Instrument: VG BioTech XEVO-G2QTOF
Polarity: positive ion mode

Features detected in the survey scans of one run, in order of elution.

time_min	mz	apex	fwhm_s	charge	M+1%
4.54	119.085	1.0e3	2	-	-
4.54	411.171	8.2e2	1	-	-
4.54	325.113	5.7e2	1	-	-
4.54	1109.545	1.2e3	1	-	-
4.54	589.265	1.1e3	2	-	-
4.54	739.352	1.5e3	3	-	-
4.54	389.126	9.5e2	2	1	29
4.54	947.492	6.3e2	1	-	-
4.54	407.294	5.7e2	2	-	-
4.54	785.436	5.7e2	1	-	-
4.55	947.466	7.1e2	1	1	40
4.55	738.356	1.2e3	3	-	-
4.55	591.291	9.4e2	1	-	-
4.55	753.329	7.4e2	0	1	58
4.55	592.204	6.4e2	2	1	37
4.55	810.346	1.1e3	1	1	42
4.55	1109.529	8.6e2	2	1	83
4.55	425.304	7.0e2	4	-	-
4.55	1144.529	6.1e2	1	-	-
4.56	1163.453	1.4e3	2	-	-
4.56	549.210	1.0e3	3	1	52
4.56	1179.581	9.6e2	1	-	-
4.56	1208.506	6.9e2	2	1	45
4.56	325.115	5.7e2	1	-	-
4.56	609.300	1.4e3	1	-	-
4.56	389.120	9.3e2	2	-	-
4.56	986.469	7.0e2	2	1	54
4.56	1224.520	1.8e3	2	-	-
4.56	1178.550	1.3e3	2	2	131
4.57	810.372	9.5e2	1	-	-
4.57	401.155	7.4e2	1	-	-
4.57	924.899	6.3e2	1	-	-
4.57	755.341	1.3e3	2	-	-
4.57	584.225	6.1e2	1	-	-
4.57	957.389	8.2e2	2	2	143
4.57	1164.463	6.8e2	2	-	-
4.57	811.355	6.8e2	2	-	-
4.57	1145.570	7.5e2	2	1	70
4.57	1042.554	5.9e2	1	-	-
4.57	575.290	1.3e3	3	-	-
4.57	1229.037	1.1e3	1	-	-
4.57	167.070	8.9e2	3	-	-
4.57	401.160	7.1e2	1	-	-
4.57	935.912	6.0e2	1	-	-
4.58	583.222	1.8e3	3	-	-
4.58	625.232	7.2e2	1	-	-
4.58	936.917	7.1e2	1	-	-
4.58	153.127	6.6e2	2	-	-
4.58	1145.518	6.3e2	0	-	-
4.58	1250.548	1.7e3	2	-	-
4.58	1238.036	1.3e3	1	2	79
4.58	810.353	1.3e3	2	-	-
4.58	294.635	1.3e3	1	-	-
4.58	576.289	1.2e3	0	-	-
4.58	1290.506	9.5e2	2	1	62
4.58	957.397	9.2e2	2	2	127
4.58	1227.526	8.0e2	2	-	-
4.58	420.182	6.9e2	3	-	-
4.58	549.226	6.0e2	1	-	-
4.58	935.926	5.9e2	1	2	96
4.58	810.344	9.8e2	2	-	-
4.58	625.218	8.3e2	1	-	-
4.58	925.405	7.1e2	2	2	66
4.58	924.395	6.2e2	2	-	-
4.58	1144.549	1.5e3	2	1	61
4.58	285.631	7.8e2	3	-	-
4.58	1224.491	1.0e3	1	-	-
4.58	594.315	6.1e2	2	-	-
4.58	1250.571	1.8e3	1	-	-
4.58	440.198	1.2e3	2	1	30
4.58	549.216	1.1e3	1	-	-
4.58	1226.549	6.5e2	3	-	-
4.59	1228.036	1.5e3	1	-	-
4.59	1238.064	7.4e2	1	-	-
4.59	584.230	5.8e2	2	-	-
4.59	1226.518	9.6e2	3	-	-
4.59	1143.522	6.1e2	1	-	-
4.59	1229.565	1.5e3	1	-	-
4.59	1142.535	1.0e3	2	1	68
4.59	547.198	8.4e2	2	1	36
4.59	1046.502	1.2e3	2	1	48
4.59	440.204	8.8e2	1	-	-
4.59	294.632	7.0e2	1	-	-
4.60	1220.036	1.4e3	2	-	-
4.60	1234.541	7.7e2	1	-	-
4.60	1230.054	7.3e2	1	-	-
4.60	1127.530	6.0e2	2	-	-
4.60	928.429	5.7e2	1	-	-
4.60	1208.512	1.3e3	2	1	61
4.60	1176.480	6.6e2	0	-	-
4.60	617.790	1.3e3	2	-	-
4.60	291.182	1.0e3	1	-	-
4.60	1221.017	8.9e2	1	-	-
4.60	1274.500	7.1e2	1	1	54
4.60	1235.574	7.0e2	2	-	-
4.60	628.279	6.2e2	1	-	-
4.61	1126.543	1.2e3	1	1	42
4.61	451.249	8.4e2	1	-	-
4.61	278.136	7.0e2	1	-	-
4.61	1214.528	6.3e2	0	-	-
4.61	1222.537	6.0e2	1	-	-
4.61	919.925	8.9e2	1	-	-
4.61	1211.542	9.6e2	1	2	200
4.61	217.122	7.9e2	4	-	-
4.61	919.938	6.3e2	1	-	-
4.61	208.116	5.9e2	3	-	-
4.61	1128.556	2.0e3	2	1	73
4.61	1204.553	8.7e2	1	-	-
4.61	125.059	7.0e2	3	-	-
4.61	339.107	5.7e2	1	-	-
4.61	911.925	9.4e2	1	1	37
4.61	278.133	7.0e2	1	-	-
4.62	1219.568	1.3e3	1	-	-
4.62	920.431	9.0e2	2	-	-
4.62	433.234	7.3e2	1	-	-
4.62	291.179	7.0e2	1	-	-
4.62	1203.540	6.5e2	2	-	-
4.62	287.139	1.3e3	2	-	-
4.62	272.640	1.2e3	2	-	-
4.62	609.229	1.1e3	1	1	39
4.62	295.644	8.4e2	3	-	-
4.62	177.057	7.9e2	0	-	-
4.62	1210.555	7.5e2	2	-	-
4.62	269.121	6.5e2	2	-	-
4.62	1128.577	1.3e3	1	-	-
4.62	1176.467	1.1e3	2	1	80
4.62	265.160	1.0e3	4	-	-
4.62	591.201	7.3e2	1	-	-
4.62	912.936	5.8e2	0	-	-
4.62	622.269	1.5e3	3	-	-
4.62	283.170	1.4e3	3	1	24
4.62	1214.048	1.1e3	2	-	-
4.62	1110.530	8.8e2	2	1	63
4.62	1129.534	6.6e2	1	-	-
4.62	1126.562	6.3e2	2	-	-
4.62	1200.564	6.1e2	2	-	-
4.62	1205.551	5.7e2	3	-	-
4.62	405.191	1.7e3	3	-	-
4.62	594.279	1.3e3	2	-	-
4.62	1126.525	8.0e2	3	-	-
4.62	1220.569	7.7e2	1	-	-
4.62	1216.073	7.7e2	2	1	70
4.62	591.228	7.4e2	2	-	-
4.62	1234.605	7.4e2	1	1	49
4.62	608.583	7.2e2	1	-	-
4.62	430.206	7.2e2	3	-	-
4.62	448.217	6.3e2	1	-	-
4.62	994.014	6.0e2	2	2	65
4.63	1129.574	1.0e3	3	-	-
4.63	1110.543	8.0e2	2	1	70
4.63	277.632	1.9e3	3	-	-
4.63	1204.042	9.7e2	2	2	96
4.63	433.240	8.2e2	2	-	-
4.63	125.096	6.8e2	4	-	-
4.63	1219.588	1.3e3	1	-	-
4.63	609.239	1.0e3	2	-	-
4.63	268.627	6.7e2	4	-	-
4.63	912.442	6.3e2	2	-	-
4.63	1208.532	6.1e2	1	-	-
4.63	1138.494	6.0e2	1	-	-
4.63	911.925	5.7e2	1	-	-
4.63	1031.521	7.2e2	1	-	-
4.63	623.281	6.2e2	3	-	-
4.64	485.255	9.8e2	3	-	-
4.64	1089.550	8.8e2	1	-	-
4.64	1091.038	8.4e2	2	-	-
4.64	454.190	6.3e2	4	-	-
4.64	623.263	6.0e2	1	-	-
4.64	438.187	1.4e3	1	-	-
4.64	642.282	1.1e3	3	-	-
4.64	1086.531	9.5e2	2	-	-
4.64	278.131	8.6e2	1	-	-
4.64	1091.028	8.3e2	1	-	-
4.64	415.226	7.2e2	3	-	-
4.64	1386.155	6.6e2	1	1	50
4.64	1089.529	1.9e3	1	1	102
4.64	1197.554	1.1e3	2	1	74
4.64	1385.678	9.1e2	1	1	30
4.64	1091.512	7.6e2	1	-	-
4.64	1086.515	6.7e2	2	1	49
4.64	467.236	6.5e2	1	-	-
4.64	1089.513	1.4e3	1	-	-
4.64	438.195	1.3e3	2	-	-
4.64	1201.586	7.1e2	2	-	-
4.64	755.349	6.2e2	1	-	-
4.65	1066.495	9.3e2	2	-	-
4.65	636.315	5.9e2	1	-	-
4.65	1064.471	1.3e3	1	-	-
4.65	1197.580	1.1e3	1	-	-
4.65	444.325	9.1e2	1	-	-
4.65	1090.030	1.9e3	1	-	-
4.65	1091.527	7.5e2	1	1	32
4.65	994.455	5.8e2	1	-	-
4.65	577.308	1.4e3	1	-	-
4.65	534.807	1.3e3	2	2	68
4.65	554.258	9.7e2	2	-	-
4.65	1098.026	5.8e2	2	2	90
4.65	423.107	6.2e2	1	-	-
4.66	506.209	5.9e2	2	-	-
4.66	624.394	5.7e2	1	-	-
